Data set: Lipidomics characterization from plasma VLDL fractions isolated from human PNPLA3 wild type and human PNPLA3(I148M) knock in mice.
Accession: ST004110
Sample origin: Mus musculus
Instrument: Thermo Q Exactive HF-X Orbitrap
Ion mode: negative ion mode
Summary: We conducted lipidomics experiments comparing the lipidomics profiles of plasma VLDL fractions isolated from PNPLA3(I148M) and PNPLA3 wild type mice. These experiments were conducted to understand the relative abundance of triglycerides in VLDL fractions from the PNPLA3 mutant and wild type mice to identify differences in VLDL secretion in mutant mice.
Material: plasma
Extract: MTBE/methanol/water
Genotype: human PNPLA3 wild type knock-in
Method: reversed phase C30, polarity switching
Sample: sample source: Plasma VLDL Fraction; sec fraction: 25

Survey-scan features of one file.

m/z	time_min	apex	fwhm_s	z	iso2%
210.8838	0.23	2.6e5	8	-	-
212.8818	0.23	2.3e5	5	-	-
209.9264	0.26	1.5e5	8	-	-
232.9314	0.26	1.5e5	6	-	-
224.8937	0.26	8.9e4	19	-	-
312.0428	0.26	6.7e4	17	-	-
217.8653	0.27	1.9e5	6	-	-
207.8366	0.27	1.8e5	5	-	-
303.9137	0.27	8.0e4	9	-	-
248.8269	0.27	6.2e4	9	-	-
248.9931	0.34	2.3e5	28	-	-
224.8894	0.37	9.5e4	15	-	-
346.9972	0.38	6.7e4	33	-	-
248.7298	0.38	5.9e4	21	-	-
247.7961	0.43	6.2e4	27	-	-
314.9093	0.53	2.2e5	37	-	-
352.8544	0.53	2.0e5	3	-	-
210.8838	0.53	1.8e5	4	-	-
424.8885	0.53	9.0e4	13	-	-
304.9145	0.56	6.8e4	35	-	-
248.9450	0.64	1.6e5	22	-	-
514.8938	0.64	7.8e4	19	-	-
224.8854	0.67	8.3e4	21	-	-
369.8784	0.71	7.1e4	21	-	-
249.0064	0.76	2.0e5	37	-	-
378.9329	0.77	8.8e4	33	-	-
248.9325	0.79	6.2e4	11	-	-
384.9358	0.83	6.8e4	44	-	-
560.8761	0.85	2.5e5	46	-	-
249.0410	0.86	2.9e5	8	-	-
536.9293	0.86	6.7e4	25	-	-
562.8743	0.91	1.5e5	45	-	-
337.9063	0.92	1.5e5	50	-	-
622.8610	0.94	6.7e4	6	-	-
224.8810	0.97	1.6e5	9	-	-
409.1082	0.97	8.5e4	5	-	-
249.1182	0.98	6.0e4	25	-	-
220.8552	1.00	2.1e5	4	-	-
283.8564	1.00	1.6e5	4	-	-
213.8729	1.00	1.5e5	4	-	-
268.8011	1.00	1.4e5	5	-	-
296.8903	1.00	1.1e5	5	-	-
278.8297	1.00	1.0e5	4	-	-
224.8854	1.00	1.0e5	5	-	-
212.9105	1.00	9.8e4	3	-	-
250.1591	1.00	6.7e4	56	-	-
262.9895	1.00	6.7e4	17	-	-
458.8953	1.00	6.4e4	33	-	-
226.9945	1.01	2.9e5	4	-	-
231.9172	1.01	2.7e5	5	-	-
316.9608	1.01	2.1e5	9	-	-
249.0056	1.01	2.0e5	5	-	-
219.8626	1.01	2.0e5	5	-	-
349.9451	1.01	1.8e5	5	-	-
238.9318	1.01	1.7e5	5	-	-
269.8444	1.01	1.7e5	4	-	-
306.9194	1.01	1.3e5	14	-	-
227.9895	1.01	1.0e5	7	-	-
288.8592	1.01	8.8e4	5	-	-
222.8782	1.01	8.8e4	5	-	-
218.9652	1.01	7.7e4	6	-	-
248.9536	1.03	2.5e5	69	-	-
494.8715	1.04	1.6e5	15	-	-
316.9484	1.04	1.6e5	14	-	-
492.8746	1.04	1.4e5	15	-	-
460.9105	1.04	1.3e5	9	-	-
496.8684	1.04	1.3e5	14	-	-
458.9134	1.04	1.1e5	10	-	-
374.9070	1.04	9.5e4	10	-	-
544.8456	1.04	7.6e4	17	-	-
510.8833	1.06	1.3e5	13	-	-
526.8353	1.06	8.7e4	14	-	-
530.8294	1.06	7.6e4	14	-	-
462.9074	1.06	7.5e4	12	-	-
364.8781	1.06	6.0e4	6	-	-
248.9930	1.09	2.4e5	21	-	-
246.9059	1.09	2.0e5	13	-	-
542.8496	1.09	1.1e5	16	-	-
241.1445	1.09	8.3e4	14	-	-
500.8532	1.09	7.8e4	6	-	-
578.8697	1.09	6.9e4	7	-	-
568.8407	1.09	6.1e4	6	-	-
244.9081	1.10	1.8e5	14	-	-
528.8325	1.10	1.1e5	14	-	-
208.0725	1.10	8.4e4	11	-	-
474.9270	1.10	6.9e4	8	-	-
248.7297	1.10	6.0e4	21	-	-
284.1140	1.10	6.0e4	7	-	-
239.0925	1.12	1.7e5	10	-	-
508.8875	1.12	1.2e5	13	-	-
333.1137	1.13	7.7e4	14	-	-
432.8654	1.13	6.8e4	8	-	-
498.8659	1.13	6.5e4	14	-	-
227.0714	1.15	2.8e5	10	-	-
540.8546	1.15	1.1e5	15	-	-
249.0099	1.15	8.5e4	16	-	-
512.8804	1.15	7.5e4	11	-	-
452.9233	1.15	7.2e4	13	-	-
351.1242	1.15	7.1e4	8	-	-
411.1608	1.16	1.7e5	13	1	-
550.8802	1.16	6.3e4	36	-	-
301.5250	1.16	6.3e4	13	-	-
339.9162	1.18	2.4e5	8	-	-
341.9136	1.18	2.3e5	3	-	-
447.1351	1.18	2.2e5	9	-	-
265.8513	1.18	2.2e5	4	-	-
250.9810	1.18	2.1e5	6	-	-
297.8695	1.18	2.0e5	4	-	-
299.8665	1.18	2.0e5	4	-	-
259.8161	1.18	1.8e5	5	-	-
247.1053	1.18	9.5e4	9	-	-
272.8989	1.18	7.4e4	39	-	-
202.9180	1.18	7.1e4	7	-	-
228.1601	1.18	6.5e4	10	-	-
211.0972	1.19	1.6e5	10	-	-
517.2023	1.19	8.6e4	9	-	-
285.0771	1.19	8.4e4	6	-	-
248.9452	1.21	1.5e5	10	-	-
383.1100	1.21	1.0e5	11	-	-
409.1086	1.21	6.7e4	11	-	-
251.0913	1.21	6.6e4	5	-	-
249.0021	1.25	1.8e5	12	-	-
213.0555	1.25	1.3e5	8	-	-
253.1448	1.28	1.1e5	14	-	-
322.9707	1.28	8.4e4	10	-	-
248.8303	1.28	6.6e4	68	-	-
201.1130	1.30	1.3e5	8	-	-
209.1541	1.30	7.5e4	16	-	-
324.9684	1.30	7.1e4	5	-	-
448.0422	1.31	2.2e5	8	-	-
295.1555	1.31	8.0e4	13	-	-
348.0226	1.33	1.1e5	11	-	-
309.1712	1.36	2.1e5	9	-	-
222.8976	1.36	7.3e4	114	-	-
239.1291	1.39	2.7e5	7	-	-
333.0771	1.39	1.1e5	8	-	-
347.8757	1.39	8.0e4	48	-	-
221.1543	1.39	6.8e4	7	-	-
215.0511	1.41	8.5e4	4	-	-
349.8733	1.41	6.5e4	27	-	-
236.1056	1.42	1.1e5	10	-	-
248.9447	1.44	1.6e5	9	-	-
523.1014	1.45	1.4e5	9	1	-
409.1084	1.47	1.9e5	8	1	-
317.0822	1.47	8.3e4	7	-	-
225.8970	1.48	1.4e5	5	-	-
255.8223	1.48	8.7e4	5	-	-
232.9319	1.48	6.2e4	7	-	-
247.1053	1.48	6.2e4	7	-	-
455.1145	1.48	6.0e4	7	-	-
221.8005	1.50	6.9e4	38	-	-
248.9059	1.51	2.3e5	20	-	-
223.7979	1.51	9.5e4	43	-	-
282.0984	1.51	7.9e4	8	-	-
248.9930	1.56	2.4e5	7	-	-
362.8757	1.59	1.1e5	10	-	-
250.9807	1.59	8.9e4	15	-	-
304.9143	1.59	8.5e4	28	-	-
357.9047	1.62	6.4e4	6	-	-
265.1483	1.65	1.6e5	10	-	-
289.0875	1.66	1.1e5	9	-	-
331.9729	1.69	7.7e4	67	-	-
248.9492	1.72	1.7e5	38	-	-
297.1532	1.75	2.3e5	12	-	-
249.0058	1.75	2.0e5	28	-	-
248.9973	1.75	1.3e5	13	-	-
285.9091	1.80	8.8e4	16	-	-
224.8033	1.84	6.6e4	60	-	-
225.7954	1.86	6.4e4	21	-	-
249.0066	1.92	1.8e5	4	-	-
248.8314	1.95	6.7e4	26	-	-
536.8639	1.98	8.0e4	43	-	-
249.0022	1.99	1.7e5	6	-	-
230.9559	1.99	1.0e5	76	-	-
362.8758	2.01	6.6e4	40	-	-
249.9639	2.01	6.5e4	5	-	-
248.9536	2.04	2.0e5	9	-	-
204.9564	2.04	6.1e4	52	-	-
224.8778	2.07	8.6e4	24	-	-
283.1915	2.07	6.9e4	15	-	-
248.9445	2.10	2.0e5	9	-	-
248.7302	2.10	6.5e4	6	-	-
347.8759	2.11	7.0e4	37	-	-
249.0066	2.13	1.9e5	9	-	-
256.9553	2.20	1.4e5	142	-	-
248.9536	2.22	2.4e5	13	-	-
248.9436	2.23	2.0e5	20	-	-
248.9973	2.23	1.9e5	38	-	-
357.9046	2.25	6.2e4	51	-	-
508.8930	2.26	6.2e4	21	-	-
224.8033	2.30	6.1e4	23	-	-
212.9648	2.32	6.5e4	143	-	-
538.3157	2.33	8.5e4	12	-	-
390.8220	2.38	6.2e4	11	-	-
326.1878	2.39	9.0e4	20	-	-
244.0554	2.39	6.9e4	15	-	-
249.0063	2.41	2.2e5	15	-	-
552.2740	2.42	1.4e5	8	1	-
378.9327	2.47	9.4e4	178	-	-
248.9494	2.48	1.4e5	28	-	-
504.3104	2.50	7.6e4	8	-	-
249.9639	2.50	5.9e4	12	-	-
500.2793	2.52	2.0e5	13	1	-
248.8311	2.52	6.3e4	31	-	-
485.1400	2.53	8.1e4	10	-	-
248.7296	2.55	6.9e4	22	-	-
528.2737	2.58	9.7e4	10	-	-
248.8281	2.61	8.2e4	15	-	-
456.8979	2.61	6.6e4	49	-	-
476.2787	2.62	9.8e4	9	-	-
249.0097	2.70	1.1e5	6	-	-
229.0080	2.70	7.7e4	88	-	-
250.1590	2.70	7.6e4	68	-	-
248.9409	2.71	2.3e5	14	-	-
224.8756	2.71	9.4e4	47	-	-
227.0282	2.71	9.1e4	21	-	-
249.0020	2.74	1.7e5	16	-	-
248.9930	2.82	3.0e5	17	-	-
249.0067	2.82	2.1e5	5	-	-
248.9445	2.82	1.9e5	5	-	-
285.9092	2.82	7.9e4	22	-	-
248.9494	2.86	1.7e5	10	-	-
590.3467	2.88	8.2e4	13	-	-
486.9518	2.88	7.0e4	19	-	-
542.3375	2.89	6.8e4	9	-	-
248.9429	2.94	2.2e5	32	-	-
248.9536	2.95	2.7e5	39	-	-
339.2004	2.97	1.5e5	20	-	-
371.1190	2.97	6.7e4	9	-	-
223.7978	3.00	6.0e4	35	-	-
250.1590	3.06	7.4e4	60	-	-
337.9063	3.07	2.6e5	243	-	-
238.0079	3.07	1.4e5	145	-	-
224.8747	3.07	1.0e5	12	-	-
249.9639	3.07	8.4e4	6	-	-
369.8784	3.09	1.3e5	45	-	-
548.9482	3.12	6.1e4	15	-	-
582.9092	3.15	9.5e4	39	-	-
272.0508	3.15	7.9e4	45	-	-
522.9105	3.15	6.7e4	22	-	-
676.3077	3.16	6.2e4	7	-	-
312.0428	3.17	1.2e5	29	-	-
248.9367	3.17	1.2e5	9	-	-
316.0961	3.17	8.8e4	27	-	-
634.8808	3.17	6.7e4	38	-	-
608.3191	3.19	1.9e5	11	1	-
236.9300	3.19	1.5e5	4	-	-
371.1190	3.19	1.1e5	20	-	-
658.8199	3.19	6.9e4	25	-	-
576.8827	3.19	6.8e4	28	-	-
640.8105	3.21	8.3e4	17	-	-
244.0555	3.22	7.5e4	35	-	-
540.9237	3.22	6.9e4	121	-	-
346.9973	3.24	7.1e4	77	-	-
249.9640	3.28	8.0e4	15	-	-
248.7293	3.28	6.8e4	17	-	-
452.2790	3.31	2.6e5	10	1	-
424.8886	3.33	2.1e5	4	-	-
250.9808	3.33	1.7e5	6	-	-
225.9082	3.33	1.5e5	5	-	-
362.8761	3.33	1.3e5	4	-	-
257.9395	3.33	1.2e5	7	-	-
285.9092	3.33	1.1e5	5	-	-
392.8201	3.33	9.6e4	8	-	-
249.1169	3.33	7.7e4	70	-	-
247.7960	3.33	7.3e4	112	-	-
513.3692	3.36	1.8e5	8	1	-
641.3783	3.36	1.2e5	12	1	-
590.8976	3.37	7.5e4	25	-	-
371.8764	3.37	7.4e4	93	-	-
554.9392	3.37	6.2e4	22	-	-
212.9789	3.37	6.1e4	31	-	-
248.8289	3.39	8.3e4	54	-	-
602.8543	3.39	7.2e4	21	-	-
249.9639	3.39	6.7e4	12	-	-
644.8035	3.40	7.3e4	12	-	-
506.3256	3.40	6.9e4	11	-	-
249.0020	3.42	2.3e5	35	-	-
251.0917	3.42	7.3e4	36	-	-
616.8707	3.42	7.0e4	34	-	-
383.0800	3.42	6.1e4	26	-	-
248.9973	3.47	2.4e5	45	-	-
352.8541	3.47	2.0e5	5	-	-
209.9263	3.47	1.2e5	6	-	-
248.9536	3.48	3.0e5	25	-	-
248.9405	3.48	2.6e5	32	-	-
347.8758	3.48	7.8e4	22	-	-
484.3323	3.51	1.4e5	8	-	-
304.9144	3.51	6.5e4	18	-	-
478.2943	3.53	1.1e5	10	-	-
508.8932	3.54	7.1e4	21	-	-
456.8979	3.56	8.6e4	53	-	-
224.8766	3.56	8.0e4	6	-	-
480.9609	3.56	6.3e4	25	-	-
249.9636	3.59	7.1e4	7	-	-
728.4365	3.63	9.8e4	11	-	-
556.8710	3.63	6.3e4	45	-	-
486.9521	3.63	6.1e4	48	-	-
350.2708	3.65	2.1e5	8	1	-
248.9493	3.66	1.8e5	44	-	-
223.7977	3.70	6.5e4	10	-	-
236.9294	3.72	1.9e5	8	-	-
212.9105	3.72	6.9e4	16	-	-
844.9481	3.72	6.7e4	70	-	-
472.9107	3.74	6.3e4	42	-	-
249.0014	3.75	2.0e5	4	-	-
316.0960	3.75	6.3e4	10	-	-
248.9367	3.78	6.8e4	7	-	-
680.4152	3.81	1.6e5	16	1	-
248.9446	3.81	1.6e5	4	-	-
542.8529	3.81	6.8e4	88	-	-
638.8130	3.83	8.1e4	38	-	-
586.8380	3.83	8.1e4	75	-	-
526.3518	3.83	7.0e4	9	-	-
249.0026	3.87	2.6e5	6	-	-
248.9399	3.87	2.5e5	4	-	-
371.8763	3.89	6.0e4	6	-	-
249.0106	3.92	1.2e5	4	-	-
357.9045	3.92	6.5e4	31	-	-
244.0552	3.93	6.7e4	19	-	-
555.3502	3.93	6.3e4	9	-	-
352.8545	3.96	1.4e5	6	-	-
522.9101	3.96	8.2e4	27	-	-
285.9091	3.96	6.6e4	14	-	-
554.3469	3.98	1.9e5	9	-	-
224.8724	3.98	1.0e5	61	-	-
616.8700	3.98	7.0e4	19	-	-
249.0063	3.99	2.2e5	6	-	-
249.9640	4.01	6.4e4	8	-	-
262.9895	4.02	8.1e4	76	-	-
248.9429	4.10	2.4e5	12	-	-
249.1164	4.10	7.5e4	23	-	-
239.0671	4.10	6.2e4	21	-	-
244.0552	4.10	6.0e4	9	-	-
248.9973	4.11	2.2e5	76	-	-
339.9045	4.14	1.1e5	181	-	-
262.9894	4.17	6.4e4	9	-	-
248.7298	4.20	7.3e4	42	-	-
249.0503	4.23	2.7e5	7	-	-
248.9398	4.23	2.3e5	10	-	-
210.8837	4.23	2.1e5	4	-	-
236.9298	4.23	1.2e5	6	-	-
242.1765	4.23	8.8e4	37	-	-
362.8759	4.23	8.0e4	33	-	-
590.8979	4.23	7.5e4	42	-	-
249.0102	4.23	7.5e4	6	-	-
304.9143	4.23	7.1e4	35	-	-
349.8733	4.23	6.4e4	18	-	-
392.8200	4.23	6.1e4	7	-	-
249.0021	4.25	2.5e5	5	-	-
602.8534	4.25	9.3e4	27	-	-
248.8287	4.25	8.1e4	32	-	-
224.8750	4.26	1.0e5	8	-	-
638.8126	4.28	7.4e4	13	-	-
249.1151	4.29	6.1e4	23	-	-
616.8697	4.31	6.1e4	26	-	-
338.2706	4.32	1.2e5	6	-	-
224.8715	4.34	1.1e5	21	-	-
212.9789	4.34	6.0e4	34	-	-
514.8939	4.35	7.3e4	33	-	-
251.0917	4.35	5.9e4	10	-	-
248.9407	4.37	2.5e5	5	-	-
249.9639	4.37	6.4e4	12	-	-
347.8759	4.37	6.1e4	14	-	-
249.0019	4.42	2.1e5	5	-	-
249.0145	4.42	7.7e4	11	-	-
249.9639	4.47	6.7e4	5	-	-
392.8198	4.50	6.2e4	4	-	-
486.9522	4.53	8.1e4	46	-	-
490.8586	4.54	6.5e4	13	-	-
251.0917	4.54	6.3e4	13	-	-
634.8808	4.56	6.8e4	13	-	-
346.9973	4.57	6.8e4	21	-	-
326.2701	4.59	8.9e4	9	-	-
353.9547	4.59	6.1e4	13	-	-
210.8838	4.60	2.5e5	4	-	-
249.0009	4.60	1.6e5	6	-	-
272.8988	4.63	7.0e4	15	-	-
304.9142	4.66	6.1e4	12	-	-
224.8751	4.71	9.6e4	24	-	-
494.8528	4.71	6.1e4	17	-	-
694.4312	4.72	1.1e5	17	1	-
584.8412	4.72	7.1e4	18	-	-
452.9229	4.72	6.1e4	15	-	-
249.9639	4.74	6.3e4	10	-	-
236.9300	4.77	1.4e5	4	-	-
248.8290	4.77	9.4e4	14	-	-
250.9805	4.77	8.8e4	121	-	-
227.0281	4.77	6.6e4	106	-	-
548.8830	4.77	6.1e4	17	-	-
249.0022	4.80	2.2e5	27	-	-
224.8709	4.81	1.1e5	18	-	-
480.9607	4.83	6.5e4	77	-	-
600.9194	4.83	6.1e4	7	-	-
248.9493	4.86	2.0e5	26	-	-
248.9449	4.86	1.9e5	12	-	-
248.7298	4.86	6.1e4	6	-	-
552.9426	4.87	9.8e4	38	-	-
544.8474	4.87	6.4e4	22	-	-
376.0682	4.87	6.0e4	7	-	-
